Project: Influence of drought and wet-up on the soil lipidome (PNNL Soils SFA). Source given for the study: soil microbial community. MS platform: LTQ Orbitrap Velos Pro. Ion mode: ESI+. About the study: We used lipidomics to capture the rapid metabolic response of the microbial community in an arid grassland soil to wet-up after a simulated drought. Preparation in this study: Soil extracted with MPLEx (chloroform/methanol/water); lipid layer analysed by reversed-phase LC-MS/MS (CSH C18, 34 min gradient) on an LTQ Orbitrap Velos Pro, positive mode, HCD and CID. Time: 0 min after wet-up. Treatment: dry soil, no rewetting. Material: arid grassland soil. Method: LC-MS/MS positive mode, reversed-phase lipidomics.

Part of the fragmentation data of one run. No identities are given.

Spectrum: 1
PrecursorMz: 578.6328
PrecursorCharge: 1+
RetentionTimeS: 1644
MZ: [95.0851]
height: [100]

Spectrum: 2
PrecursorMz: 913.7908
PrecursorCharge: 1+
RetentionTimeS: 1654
MZ: [570.4890,628.5039,871.5941,895.9135,896.8184]
height: [54,100,5,19,10]

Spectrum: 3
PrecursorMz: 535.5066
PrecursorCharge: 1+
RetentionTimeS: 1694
MZ: [123.1496,135.1025,177.1585,261.2907,263.1125,279.3053,281.2180,295.3062,467.4371,517.4579]
height: [23,25,21,39,27,89,39,20,100,48]

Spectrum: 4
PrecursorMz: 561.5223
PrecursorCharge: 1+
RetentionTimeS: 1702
MZ: [245.2452,263.2085,281.2505,293.3214,299.2086,313.2657,319.2505,321.3732,543.5433,544.5372]
height: [36,67,100,36,45,55,55,48,99,53]

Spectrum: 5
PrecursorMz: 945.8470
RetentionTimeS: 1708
MZ: [674.6105,679.7552,855.9371,885.9357,887.7078,910.3628,913.6723,927.0417,927.9305,928.8196]
height: [10,6,6,7,18,8,13,23,100,31]

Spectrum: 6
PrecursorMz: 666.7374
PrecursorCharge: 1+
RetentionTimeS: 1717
MZ: [648.0389,649.0309]
height: [100,6]

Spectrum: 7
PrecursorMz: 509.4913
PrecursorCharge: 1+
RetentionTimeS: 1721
MZ: [109.0789,111.1449,123.1232,127.1559,141.1457,211.1925,249.2523,267.1511,283.2037,491.4982]
height: [34,43,55,37,37,59,46,100,83,37]

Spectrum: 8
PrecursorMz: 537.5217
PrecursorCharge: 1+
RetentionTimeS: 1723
MZ: [123.1315,141.1510,211.1143,225.2071,239.2432,249.1944,267.1983,311.2640,519.5037,520.3257]
height: [39,32,49,36,31,36,78,100,73,55]

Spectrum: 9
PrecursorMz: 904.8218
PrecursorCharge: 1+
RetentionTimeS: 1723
MZ: [591.6443,603.6710,604.6603,605.6277,606.6240,607.6422,617.6041,619.6594,887.0988,887.8985]
height: [26,36,69,100,13,14,25,17,12,32]

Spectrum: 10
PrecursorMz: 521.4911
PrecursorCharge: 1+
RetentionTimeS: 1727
MZ: [123.0748,135.1100,137.0286,149.1703,191.2063,261.2867,279.2428,283.2867,295.2693,503.4642]
height: [17,24,18,17,15,46,100,16,21,27]

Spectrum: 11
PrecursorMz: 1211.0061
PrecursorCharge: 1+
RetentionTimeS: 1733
MZ: [563.4689,782.7802,812.7130,883.6754,929.0130,1175.1628,1176.0312,1179.2775,1193.0686,1194.0928]
height: [8,10,7,8,7,14,13,8,100,15]

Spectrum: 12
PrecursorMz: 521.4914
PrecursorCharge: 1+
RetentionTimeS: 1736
MZ: [123.1506,225.1987,237.2468,261.2181,265.2447,279.2221,283.2877,293.2668,295.1833,503.5184]
height: [19,29,24,55,17,100,22,28,25,35]

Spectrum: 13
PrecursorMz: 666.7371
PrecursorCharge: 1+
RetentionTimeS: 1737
MZ: [352.3935,353.3968,354.3999,356.3883,357.3914,647.7252,648.7291,666.7427]
height: [11,16,4,1,2,11,7,100]

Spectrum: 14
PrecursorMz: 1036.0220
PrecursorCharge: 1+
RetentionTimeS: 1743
MZ: [475.4941,489.4910,493.4495,511.5046,525.5190,599.6870,944.0535,961.9821,1018.0153,1036.0199]
height: [13,12,12,16,18,15,16,48,100,22]

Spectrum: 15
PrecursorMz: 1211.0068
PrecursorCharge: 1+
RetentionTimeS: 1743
MZ: [754.7521,775.0113,782.6779,1130.5209,1152.9100,1169.0374,1175.0350,1176.1412,1193.1827,1193.9587]
height: [13,11,20,11,11,16,12,27,100,18]

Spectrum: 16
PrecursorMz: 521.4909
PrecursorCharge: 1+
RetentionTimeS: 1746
MZ: [123.0752,237.1459,249.3014,251.1753,261.2879,265.2270,279.2776,293.3112,295.2077,503.4177]
height: [33,46,36,36,32,42,100,33,54,66]

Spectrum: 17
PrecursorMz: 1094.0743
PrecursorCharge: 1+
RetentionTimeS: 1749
MZ: [645.6544,754.7673,839.7580,851.8774,867.9587,1050.2191,1057.9906,1061.8859,1076.0392,1077.0897]
height: [5,4,5,5,7,6,9,4,100,12]

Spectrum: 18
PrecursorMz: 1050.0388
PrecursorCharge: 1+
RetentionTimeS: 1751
MZ: [489.4778,507.4889,525.4867,543.5266,581.6254,599.6283,617.5956,958.0913,976.0347,1032.0334]
height: [20,16,28,12,12,22,11,17,47,100]

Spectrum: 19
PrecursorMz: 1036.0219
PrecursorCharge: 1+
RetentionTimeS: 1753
MZ: [475.5433,507.4753,511.4660,525.4790,581.6273,599.5799,944.0129,962.1064,1018.0278,1036.0129]
height: [12,8,15,19,9,10,10,42,100,52]

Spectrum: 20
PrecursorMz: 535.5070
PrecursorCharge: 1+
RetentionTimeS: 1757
MZ: [149.0909,261.2242,265.3090,279.3478,293.2923,296.3498,297.2758,343.2411,467.3616,517.5120]
height: [16,22,45,56,38,18,20,17,100,41]

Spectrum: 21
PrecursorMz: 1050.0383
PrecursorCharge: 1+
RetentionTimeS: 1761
MZ: [489.5371,507.5406,525.5030,543.5588,581.6036,599.6044,958.0673,976.0438,1031.5416,1032.2100]
height: [15,18,24,10,15,14,12,45,12,100]

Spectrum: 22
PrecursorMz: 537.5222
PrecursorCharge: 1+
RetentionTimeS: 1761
MZ: [137.1036,141.1030,154.9908,211.0755,249.1779,267.2095,281.2386,311.2134,519.3895,520.1708]
height: [28,29,27,32,33,100,36,56,80,34]

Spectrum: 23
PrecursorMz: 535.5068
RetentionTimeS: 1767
MZ: [135.1559,225.2085,261.2195,265.1905,279.2389,293.2084,399.2757,411.1918,467.3432,517.3984]
height: [14,19,21,18,47,22,14,19,100,45]

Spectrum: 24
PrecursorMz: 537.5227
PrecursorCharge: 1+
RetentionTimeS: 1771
MZ: [137.1376,141.1789,155.0533,267.2652,281.2696,311.3057,469.3334,504.0876,519.4557,520.3304]
height: [28,26,32,61,73,65,37,42,100,79]

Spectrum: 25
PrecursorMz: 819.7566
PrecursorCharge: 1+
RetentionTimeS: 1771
MZ: [215.0871,233.0854,285.1634,287.1728,391.3290,405.3173,423.3332,429.4092,613.5802,801.7883]
height: [10,26,8,12,49,26,100,11,65,58]

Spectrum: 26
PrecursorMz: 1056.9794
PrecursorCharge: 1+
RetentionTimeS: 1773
MZ: [657.4937,969.8965,1011.1373,1012.5297,1018.3100,1020.8001,1022.0428,1038.9874,1040.1062,1056.9686]
height: [1,1,2,1,1,6,4,27,6,100]

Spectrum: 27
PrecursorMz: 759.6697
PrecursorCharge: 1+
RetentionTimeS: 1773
MZ: [665.6078,683.6393,701.6481,741.7719]
height: [32,46,100,5]

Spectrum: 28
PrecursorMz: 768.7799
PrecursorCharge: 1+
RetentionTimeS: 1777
MZ: [514.6152,523.6198,542.6202,637.8277,750.6550,751.7152]
height: [4,5,5,9,29,100]

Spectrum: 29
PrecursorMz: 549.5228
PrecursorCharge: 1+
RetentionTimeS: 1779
MZ: [135.0076,225.0782,239.1884,261.1594,279.2058,293.2739,321.2593,323.2569,481.3137,531.4772]
height: [14,19,17,28,53,16,13,18,100,32]

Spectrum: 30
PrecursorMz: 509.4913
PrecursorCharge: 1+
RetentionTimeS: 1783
MZ: [109.1321,111.1434,123.1647,127.1701,141.1826,211.2271,249.2877,267.1905,283.2785,491.2612]
height: [39,49,35,39,54,53,50,100,94,59]

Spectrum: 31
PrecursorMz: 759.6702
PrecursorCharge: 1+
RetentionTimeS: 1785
MZ: [665.6542,683.7047,701.6548,702.3482,741.7733]
height: [34,41,100,5,5]

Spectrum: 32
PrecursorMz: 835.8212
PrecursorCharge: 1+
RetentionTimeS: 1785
MZ: [109.1004,137.8966,146.9951,177.1617,198.9610,224.0516,283.8975,367.0543,506.8109,807.5835]
height: [100,56,47,56,49,49,49,52,52,52]

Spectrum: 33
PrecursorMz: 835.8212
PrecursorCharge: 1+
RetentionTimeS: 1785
MZ: [411.4996,481.3450,749.0601,777.5576,799.6752,803.9556,806.0787,807.8478,817.7318,818.9046]
height: [7,6,5,6,6,6,6,5,100,22]

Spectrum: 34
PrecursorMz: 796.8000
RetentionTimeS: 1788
MZ: [290.2152,304.2594,514.5591,528.6104,540.5990,542.5443,554.6564,556.5480,665.7835,778.7756]
height: [25,19,6,18,6,100,6,18,11,19]

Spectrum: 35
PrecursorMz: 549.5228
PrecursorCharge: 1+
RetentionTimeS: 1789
MZ: [265.2404,267.2839,279.2950,293.2897,323.3813,341.2950,413.2725,425.3432,481.3460,531.4431]
height: [13,10,47,17,10,12,12,12,100,37]

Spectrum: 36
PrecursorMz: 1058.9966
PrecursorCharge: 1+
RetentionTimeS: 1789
MZ: [509.4651,613.8131,879.2120,995.3357,999.0230,1004.4423,1023.3476,1027.0232,1040.9558,1042.0704]
height: [8,6,8,8,14,7,19,7,100,56]

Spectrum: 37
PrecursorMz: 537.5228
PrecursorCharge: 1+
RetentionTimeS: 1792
MZ: [137.0477,165.1233,235.1464,249.2043,267.2141,281.2233,311.2552,469.3878,519.5283,520.2759]
height: [10,9,10,10,14,14,100,10,46,19]

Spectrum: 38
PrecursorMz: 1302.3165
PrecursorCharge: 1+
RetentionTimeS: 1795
MZ: [615.7734,651.7785,669.6990,707.7444,725.7511,743.7283,1210.5177,1228.3252,1266.4681,1284.3228]
height: [15,16,13,19,23,39,6,39,11,100]

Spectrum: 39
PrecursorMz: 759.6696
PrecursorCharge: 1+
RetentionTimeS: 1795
MZ: [665.6592,683.6650,701.6014,702.4835,741.7519]
height: [31,43,100,5,5]

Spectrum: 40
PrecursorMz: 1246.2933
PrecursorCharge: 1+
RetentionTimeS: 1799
MZ: [615.7747,633.6726,651.7648,668.8474,669.7370,1228.2909,1228.8956]
height: [6,5,14,6,100,73,4]

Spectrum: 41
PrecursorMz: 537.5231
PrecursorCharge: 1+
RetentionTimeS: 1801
MZ: [123.1226,211.1874,249.2519,267.2475,297.3291,311.2938,469.4425,519.4474,520.1805,537.5168]
height: [17,27,21,34,25,55,21,31,22,100]

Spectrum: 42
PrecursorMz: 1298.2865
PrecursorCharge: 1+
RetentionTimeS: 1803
MZ: [555.6125,613.6504,649.6700,705.7384,723.7675,741.6768,1206.2468,1224.2725,1262.5011,1280.3092]
height: [14,23,20,21,29,38,16,36,17,100]

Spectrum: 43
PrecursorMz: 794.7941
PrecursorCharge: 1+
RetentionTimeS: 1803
MZ: [122.0262,130.1727,149.0699,279.8102,319.7465,392.7065,536.6074,537.4609,572.6475,776.8584]
height: [67,63,52,85,59,55,63,53,55,100]

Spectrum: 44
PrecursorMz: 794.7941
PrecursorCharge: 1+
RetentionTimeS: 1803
MZ: [521.6093,535.6097,710.8334,764.8521,766.0077,767.9866,768.9826,770.0385,776.5936,777.6229]
height: [12,24,12,19,15,11,46,20,100,39]

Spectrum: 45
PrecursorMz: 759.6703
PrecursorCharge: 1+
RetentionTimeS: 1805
MZ: [665.6309,683.6359,701.6375,741.7341]
height: [31,42,100,4]

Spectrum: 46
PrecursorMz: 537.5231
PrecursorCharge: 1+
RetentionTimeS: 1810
MZ: [123.1615,141.0991,211.1396,235.0781,249.3105,267.2003,281.3223,469.4301,519.2643,520.2336]
height: [26,41,47,29,25,90,29,48,100,67]

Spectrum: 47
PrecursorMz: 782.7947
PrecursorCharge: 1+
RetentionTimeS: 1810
MZ: [500.3949,514.5826,528.6306,665.8801,723.4752,726.6787,752.7285,755.0016,764.6484,765.4719]
height: [41,13,40,25,15,37,16,18,100,73]

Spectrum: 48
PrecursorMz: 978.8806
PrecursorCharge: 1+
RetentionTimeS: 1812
MZ: [282.2536,679.5870,693.7100,960.9885,962.0244]
height: [10,100,9,6,13]

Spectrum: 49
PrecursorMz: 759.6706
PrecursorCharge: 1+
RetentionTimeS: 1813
MZ: [665.6460,683.6392,701.6273]
height: [33,43,100]

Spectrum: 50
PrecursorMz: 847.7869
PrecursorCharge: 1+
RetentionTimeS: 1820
MZ: [189.1414,191.0940,215.0971,233.1137,285.2181,287.1670,405.3123,423.3297,641.6030,829.7797]
height: [8,8,11,26,7,14,27,100,81,35]

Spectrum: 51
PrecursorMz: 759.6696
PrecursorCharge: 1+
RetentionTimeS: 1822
MZ: [665.6556,683.6458,701.6100]
height: [32,40,100]

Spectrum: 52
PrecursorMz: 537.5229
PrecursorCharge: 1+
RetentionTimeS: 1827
MZ: [141.1468,155.0738,211.1436,249.1839,267.2238,281.1208,311.2574,469.3661,519.3223,520.2263]
height: [24,24,27,39,50,29,100,43,66,83]

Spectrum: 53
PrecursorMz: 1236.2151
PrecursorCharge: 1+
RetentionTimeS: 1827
MZ: [553.5892,555.7162,609.6722,627.6635,629.7413,645.6176,663.6503,665.6730,1200.3098,1218.2546]
height: [14,6,6,23,8,11,100,25,8,78]

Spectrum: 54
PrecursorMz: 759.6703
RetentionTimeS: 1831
MZ: [665.6689,683.6597,701.6781]
height: [36,46,100]

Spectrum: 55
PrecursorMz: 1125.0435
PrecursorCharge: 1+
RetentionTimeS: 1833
MZ: [696.3629,986.5595,1056.7552,1065.1384,1079.0895,1080.0577,1089.2676,1095.3361,1107.1084,1108.1663]
height: [6,5,5,5,5,6,11,5,100,8]

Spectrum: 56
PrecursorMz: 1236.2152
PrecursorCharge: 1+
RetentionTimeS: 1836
MZ: [553.5639,609.7429,627.6104,629.6403,645.6761,663.6266,665.6257,957.7553,1200.1628,1218.2134]
height: [11,8,27,8,13,100,29,12,9,89]

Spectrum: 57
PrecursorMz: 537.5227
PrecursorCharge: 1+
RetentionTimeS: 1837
MZ: [137.0689,140.9937,183.1466,211.1987,249.1526,267.2223,311.2574,469.3597,519.3378,520.2205]
height: [25,26,24,41,44,100,81,51,81,64]

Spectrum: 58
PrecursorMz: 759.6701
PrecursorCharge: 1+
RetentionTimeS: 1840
MZ: [665.6442,683.6582,701.6201]
height: [32,44,100]

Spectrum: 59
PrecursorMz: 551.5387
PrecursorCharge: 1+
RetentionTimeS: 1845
MZ: [267.1978,296.3531,427.3307,455.4295,465.4415,482.5798,483.3840,495.2936,533.3730,534.5519]
height: [7,6,7,6,6,7,39,100,58,15]

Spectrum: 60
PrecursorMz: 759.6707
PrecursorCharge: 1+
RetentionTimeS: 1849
MZ: [665.6382,683.6817,701.6469]
height: [34,44,100]

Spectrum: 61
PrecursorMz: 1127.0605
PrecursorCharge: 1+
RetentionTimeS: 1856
MZ: [1012.2354,1038.6954,1058.6639,1066.9923,1082.1427,1091.1334,1094.9779,1104.9469,1109.0970,1110.2180]
height: [7,8,10,20,8,15,12,9,100,66]

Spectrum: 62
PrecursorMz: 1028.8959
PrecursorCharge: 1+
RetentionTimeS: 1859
MZ: [500.4703,542.4719,974.9388,992.9144,1010.9357]
height: [5,7,8,30,100]

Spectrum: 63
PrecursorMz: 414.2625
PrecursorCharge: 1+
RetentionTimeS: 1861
MZ: [109.0501,216.0424,297.2572,395.3515,396.2901,397.2573]
height: [7,19,5,44,100,73]

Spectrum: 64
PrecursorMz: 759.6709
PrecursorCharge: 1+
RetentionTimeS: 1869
MZ: [665.6381,683.6248,701.6185]
height: [32,42,100]

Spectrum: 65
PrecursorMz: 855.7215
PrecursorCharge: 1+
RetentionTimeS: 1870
MZ: [323.1046,325.1216,577.4929,589.4509,827.8073,837.2768,837.9014,838.6902]
height: [5,22,13,100,16,7,17,7]

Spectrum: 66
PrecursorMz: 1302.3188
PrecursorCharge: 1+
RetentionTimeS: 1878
MZ: [615.6882,633.8057,651.6562,669.7674,707.7026,725.7672,743.7663,1228.3582,1266.2727,1284.3158]
height: [13,7,20,9,15,22,30,32,6,100]

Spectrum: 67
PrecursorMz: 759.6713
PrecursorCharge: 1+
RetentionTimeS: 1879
MZ: [665.6104,683.6021,701.6177]
height: [31,44,100]

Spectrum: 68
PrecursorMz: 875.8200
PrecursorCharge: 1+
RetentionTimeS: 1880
MZ: [215.0900,233.1150,285.2546,287.2234,405.3422,423.3293,669.6705,711.6672,857.7403,858.8234]
height: [10,24,9,18,29,100,84,7,38,12]

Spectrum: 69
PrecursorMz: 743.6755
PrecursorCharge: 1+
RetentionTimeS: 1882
MZ: [667.6194,674.3011,675.3942,685.6082,724.8555,725.6553,726.4449]
height: [80,13,5,100,6,15,4]

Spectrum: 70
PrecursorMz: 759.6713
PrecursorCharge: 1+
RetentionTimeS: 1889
MZ: [665.6511,683.6245,701.6529,702.2662]
height: [33,43,100,4]

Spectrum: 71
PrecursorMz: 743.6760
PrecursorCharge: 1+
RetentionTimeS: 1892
MZ: [667.6578,674.4642,675.4865,685.1614,685.7680,725.1064,725.8361]
height: [80,11,5,14,100,10,14]

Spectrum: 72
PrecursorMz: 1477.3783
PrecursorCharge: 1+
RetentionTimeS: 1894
MZ: [1239.8074,1475.4159,1475.8213]
height: [92,96,100]

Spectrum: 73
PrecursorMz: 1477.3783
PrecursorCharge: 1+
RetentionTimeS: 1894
MZ: [1408.3179,1445.3373,1458.2601,1459.3459,1460.3087,1477.3695]
height: [1,1,1,4,1,100]

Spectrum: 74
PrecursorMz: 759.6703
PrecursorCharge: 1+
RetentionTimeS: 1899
MZ: [665.6692,683.7067,701.6465]
height: [33,39,100]

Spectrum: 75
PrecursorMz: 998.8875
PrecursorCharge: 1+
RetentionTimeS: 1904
MZ: [512.4859,528.4719,546.5400,944.9961,962.9742,980.9223,981.8635]
height: [5,9,5,7,26,100,11]

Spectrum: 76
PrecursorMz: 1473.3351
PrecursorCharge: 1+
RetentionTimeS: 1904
MZ: [1044.1169,1186.2299,1218.2607,1312.2938,1368.3835,1414.9464,1438.6825,1441.4565,1455.2505,1456.2631]
height: [9,12,9,9,10,11,13,16,100,34]

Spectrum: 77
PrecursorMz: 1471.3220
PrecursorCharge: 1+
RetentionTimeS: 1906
MZ: [951.3419,1119.7360,1142.1168,1146.8370,1242.2473,1413.4491,1452.7058,1453.4597,1454.2218,1461.9581]
height: [43,32,64,40,40,40,98,100,90,71]

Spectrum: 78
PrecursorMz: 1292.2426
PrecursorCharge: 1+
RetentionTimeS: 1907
MZ: [553.7026,627.6235,645.6355,701.6514,719.6793,737.7253,1200.2761,1218.2260,1256.3455,1274.3143]
height: [24,19,22,31,29,54,22,35,24,100]

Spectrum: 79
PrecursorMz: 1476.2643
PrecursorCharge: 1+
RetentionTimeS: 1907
MZ: [1475.2040,1475.4662,1475.6228,1475.7883,1476.2754]
height: [1,1,1,1,100]

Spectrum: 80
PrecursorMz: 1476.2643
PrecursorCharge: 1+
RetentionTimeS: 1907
MZ: [1476.5826]
height: [100]

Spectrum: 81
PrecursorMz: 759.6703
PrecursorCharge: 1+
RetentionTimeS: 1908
MZ: [102.1275,110.1346,214.7502,295.0092,315.9018,355.2971,384.3257,401.3518,665.5972,698.0576]
height: [5,4,4,4,5,6,100,73,21,5]

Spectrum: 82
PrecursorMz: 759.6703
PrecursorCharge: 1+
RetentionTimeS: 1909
MZ: [665.5660,683.6140,701.6133]
height: [29,42,100]

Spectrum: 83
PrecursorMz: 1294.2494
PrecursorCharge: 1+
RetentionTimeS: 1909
MZ: [702.7098,720.6945,721.7204,737.7747,738.6601,739.7390,1202.2825,1220.2891,1258.3097,1276.3068]
height: [17,14,15,17,20,23,18,34,27,100]

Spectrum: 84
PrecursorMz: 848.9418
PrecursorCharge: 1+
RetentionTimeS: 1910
MZ: [534.5971,535.5996,536.6042,590.6592,591.6629,592.6665,829.9288,830.9335,831.9301,848.9407]
height: [1,3,1,2,6,4,4,4,1,100]

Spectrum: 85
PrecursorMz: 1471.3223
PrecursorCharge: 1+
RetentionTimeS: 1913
MZ: [589.4453,746.6819,747.3094,984.7075,1027.0817,1292.2999,1345.1067,1400.6128,1441.4934,1455.3718]
height: [19,100,83,16,16,22,24,20,27,33]

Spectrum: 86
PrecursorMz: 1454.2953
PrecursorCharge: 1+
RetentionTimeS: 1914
MZ: [747.3041,847.1041,957.3539,1185.2577,1198.2629,1222.3231,1396.6338,1436.3646,1437.2607,1445.0052]
height: [13,81,11,11,12,15,28,100,25,15]

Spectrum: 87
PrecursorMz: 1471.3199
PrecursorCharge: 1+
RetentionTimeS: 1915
MZ: [523.4509,1001.8859,1236.2267,1317.0468,1329.9619,1402.8406,1414.0186,1423.4690,1442.7378,1454.3867]
height: [27,16,16,29,30,19,19,22,19,100]

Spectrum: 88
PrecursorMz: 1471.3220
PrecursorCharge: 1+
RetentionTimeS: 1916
MZ: [535.5387,927.2860,964.7288,1003.0432,1198.5195,1377.0435,1435.0988,1441.6068,1453.1857,1454.2576]
height: [25,41,56,36,68,29,59,35,100,67]

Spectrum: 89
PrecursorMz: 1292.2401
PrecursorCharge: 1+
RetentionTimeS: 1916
MZ: [609.6412,627.7267,645.6237,701.6470,719.6853,737.8015,1200.3130,1218.1915,1256.2255,1274.2305]
height: [20,19,24,28,37,50,25,37,25,100]

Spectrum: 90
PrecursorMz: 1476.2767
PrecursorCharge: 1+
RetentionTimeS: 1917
MZ: [1472.7299,1473.2380,1473.4115,1473.5704,1473.7513,1473.9246,1474.0886,1474.2535,1474.4443,1474.5889]
height: [57,62,63,57,72,79,66,71,100,75]

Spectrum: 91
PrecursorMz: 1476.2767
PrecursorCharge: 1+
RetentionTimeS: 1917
MZ: [1070.1267,1222.0369,1315.4384,1316.4166,1317.3992,1356.8981,1417.2013,1434.2034,1442.4315,1460.2472]
height: [31,25,60,43,33,26,21,26,24,100]

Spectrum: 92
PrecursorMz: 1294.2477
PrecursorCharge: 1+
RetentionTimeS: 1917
MZ: [628.6399,646.6671,702.7203,737.7656,738.7523,739.7830,1202.2786,1220.4159,1258.3104,1276.2532]
height: [12,12,18,13,25,16,21,33,24,100]

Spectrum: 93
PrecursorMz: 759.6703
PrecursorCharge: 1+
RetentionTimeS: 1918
MZ: [665.6181,683.6355,701.6102]
height: [31,43,100]

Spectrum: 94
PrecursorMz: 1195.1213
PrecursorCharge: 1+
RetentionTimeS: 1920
MZ: [873.8107,902.0178,915.7348,916.7510,1135.0656,1145.3683,1159.3065,1163.1755,1177.1163,1178.1985]
height: [12,15,15,20,12,12,16,12,100,73]

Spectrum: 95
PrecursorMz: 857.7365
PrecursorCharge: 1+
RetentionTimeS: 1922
MZ: [151.0751,165.0907,175.0750,177.0907,179.1064,189.0907,205.1220,441.3720,443.3873,591.4397]
height: [14,100,26,15,44,9,8,57,18,12]

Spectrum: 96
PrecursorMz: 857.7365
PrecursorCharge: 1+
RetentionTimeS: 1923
MZ: [429.3250,441.3620,443.3978,591.4370,593.5026,840.0858]
height: [4,100,20,81,12,14]

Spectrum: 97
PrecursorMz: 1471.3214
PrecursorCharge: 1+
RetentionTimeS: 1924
MZ: [788.0612,789.7797,1044.0800,1216.5900,1414.5114,1423.3750,1453.3790,1454.4425,1455.3923,1463.3654]
height: [13,13,43,18,49,19,29,100,23,16]

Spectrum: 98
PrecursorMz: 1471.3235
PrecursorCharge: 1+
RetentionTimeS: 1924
MZ: [606.5574,1043.1016,1139.8589,1184.8513,1185.8276,1382.4242,1409.3765,1410.5721,1452.9569,1453.6747]
height: [21,21,23,24,28,46,28,27,100,54]

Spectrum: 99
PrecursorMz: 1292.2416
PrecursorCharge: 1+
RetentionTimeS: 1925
MZ: [627.6375,645.6122,701.7375,719.7413,737.6995,1200.2300,1218.2328,1256.2883,1274.2454,1292.2372]
height: [22,20,27,25,45,20,31,23,100,32]

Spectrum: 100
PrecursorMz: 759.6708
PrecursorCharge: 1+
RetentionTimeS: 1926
MZ: [665.6155,683.6355,701.6273]
height: [33,43,100]

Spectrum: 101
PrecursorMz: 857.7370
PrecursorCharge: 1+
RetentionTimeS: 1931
MZ: [415.3488,441.3981,443.4162,591.4532,593.5222,839.8639]
height: [4,100,19,78,11,11]

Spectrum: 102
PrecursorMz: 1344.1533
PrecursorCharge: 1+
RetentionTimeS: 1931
MZ: [253.1245,266.0993,292.9109,336.9846,418.9075,563.1763,605.1554,756.2328,780.6387,934.5316]
height: [73,73,87,81,85,83,77,91,100,87]

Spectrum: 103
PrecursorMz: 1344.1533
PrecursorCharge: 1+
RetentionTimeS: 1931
MZ: [857.8225,858.8234,1287.1334,1309.2406,1313.0795,1313.9263,1317.0988,1326.5952,1327.3402,1328.0560]
height: [76,100,80,10,17,10,9,35,71,15]

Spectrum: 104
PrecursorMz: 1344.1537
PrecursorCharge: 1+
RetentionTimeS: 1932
MZ: [857.7863,885.8914,901.7385,1285.5255,1286.3842,1308.1802,1312.1323,1325.6768,1326.3267,1327.3303]
height: [100,4,6,5,37,8,6,18,37,5]

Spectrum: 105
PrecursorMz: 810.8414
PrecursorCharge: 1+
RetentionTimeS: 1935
MZ: [809.8483,810.3364,810.4025,810.4793,810.5396,810.8416,811.0754,811.1320,811.2065,811.2734]
height: [1,1,1,1,1,100,1,1,1,1]

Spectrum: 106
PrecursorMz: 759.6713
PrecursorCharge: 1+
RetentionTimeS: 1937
MZ: [665.6275,683.6481,701.6061,759.6609]
height: [32,42,100,5]

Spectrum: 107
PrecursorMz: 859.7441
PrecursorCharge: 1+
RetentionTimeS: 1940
MZ: [151.0751,165.0907,166.0941,175.0751,177.0907,179.1064,180.1098,441.3719,442.3752,443.3797]
height: [16,100,40,25,13,39,16,19,33,20]

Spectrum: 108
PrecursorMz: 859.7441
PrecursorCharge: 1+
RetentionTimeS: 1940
MZ: [441.3508,442.3708,443.3751,444.4373,445.3894,591.4839,592.4817,593.4896,594.5400,841.8082]
height: [54,100,70,22,12,23,71,82,10,34]

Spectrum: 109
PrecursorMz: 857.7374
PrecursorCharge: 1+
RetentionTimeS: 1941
MZ: [151.0751,165.0907,175.0751,177.0907,179.1064,189.0908,219.1375,441.3719,443.3874,591.4398]
height: [13,100,27,14,43,9,8,57,17,12]

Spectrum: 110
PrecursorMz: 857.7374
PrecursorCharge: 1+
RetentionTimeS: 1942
MZ: [429.3403,441.3493,443.3774,591.4124,593.5706,839.7202]
height: [5,100,17,74,10,6]

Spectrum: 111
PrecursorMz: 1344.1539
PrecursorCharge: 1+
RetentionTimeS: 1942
MZ: [92.9628,250.9311,309.3463,439.1382,660.2243,743.3733,847.9835,853.8494,1079.8098,1097.9648]
height: [86,98,95,86,91,91,100,88,90,92]

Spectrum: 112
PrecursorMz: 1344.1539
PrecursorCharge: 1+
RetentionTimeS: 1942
MZ: [441.4272,591.4958,857.7949,901.8082,1284.1162,1286.2301,1301.3997,1308.2267,1326.1346,1327.0637]
height: [5,5,100,5,6,35,5,8,67,6]

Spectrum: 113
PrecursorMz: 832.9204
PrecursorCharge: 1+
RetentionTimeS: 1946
MZ: [272.2944,282.3150,296.3307,300.3256,324.3620,328.3568,352.3935,356.3883,814.9092,832.9206]
height: [7,3,7,30,3,13,2,7,5,100]

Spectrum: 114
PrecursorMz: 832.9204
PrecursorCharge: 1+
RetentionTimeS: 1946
MZ: [272.2318,296.2696,300.3102,328.3427,356.3683,815.0019,816.0064]
height: [8,9,49,26,16,100,17]

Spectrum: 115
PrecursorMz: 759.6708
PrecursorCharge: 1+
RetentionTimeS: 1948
MZ: [665.6652,683.6666,701.6536,702.3058]
height: [32,45,100,4]

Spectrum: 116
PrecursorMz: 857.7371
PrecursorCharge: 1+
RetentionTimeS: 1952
MZ: [151.0750,165.0906,175.0750,177.0905,179.1063,189.0905,219.1375,441.3718,443.3871,591.4390]
height: [12,100,26,15,41,9,7,53,17,12]

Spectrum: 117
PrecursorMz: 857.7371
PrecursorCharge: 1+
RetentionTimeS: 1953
MZ: [415.3331,429.4160,441.3829,443.3959,591.4632,593.3979,839.7953]
height: [4,4,100,18,79,11,13]

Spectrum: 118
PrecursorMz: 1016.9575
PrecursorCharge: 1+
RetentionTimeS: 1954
MZ: [603.6143,631.6878,689.7982,717.7929,743.8314,745.8311,762.8458,981.1113,998.9738,999.8720]
height: [53,17,20,100,36,17,22,14,78,63]
